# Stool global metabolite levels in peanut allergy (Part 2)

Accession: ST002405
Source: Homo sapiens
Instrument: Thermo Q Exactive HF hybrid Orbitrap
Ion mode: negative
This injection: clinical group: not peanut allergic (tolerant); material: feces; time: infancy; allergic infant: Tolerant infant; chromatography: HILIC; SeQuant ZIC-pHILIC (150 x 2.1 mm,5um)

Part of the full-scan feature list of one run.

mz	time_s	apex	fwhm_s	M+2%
176.541	396	4.5e4	15	-
288.049	396	3.9e4	9	-
103.998	396	3.9e4	34	-
82.940	397	2.4e5	12	-
84.936	397	9.1e4	9	-
633.796	397	8.0e4	31	-
112.040	397	7.1e4	11	-
196.028	397	4.9e4	7	-
192.013	397	4.6e4	18	-
112.029	399	2.3e5	7	-
93.000	399	1.2e5	14	-
447.093	399	1.0e5	13	-
114.935	399	5.5e4	18	-
74.990	399	5.3e4	14	-
167.034	400	2.0e5	19	-
88.039	400	1.2e5	35	-
84.964	400	7.4e4	7	-
114.055	400	6.6e4	41	-
301.035	400	6.5e4	19	-
248.040	400	6.5e4	19	-
174.059	400	5.6e4	26	-
172.097	400	5.2e4	10	-
173.081	400	4.9e4	20	-
96.976	400	4.7e4	16	-
354.091	400	4.4e4	13	-
167.931	402	1.2e5	14	-
427.074	402	4.5e4	13	-
80.964	402	4.0e4	44	-
634.297	402	4.0e4	19	-
494.051	403	1.9e5	14	-
145.050	403	9.6e4	10	-
190.494	403	8.8e4	11	-
90.970	403	8.4e4	22	-
163.061	403	8.1e4	29	-
175.024	403	7.8e4	19	-
249.034	403	7.3e4	25	-
381.124	403	5.5e4	21	-
186.578	403	5.1e4	30	-
102.055	403	4.0e4	24	-
110.035	403	3.8e4	17	-
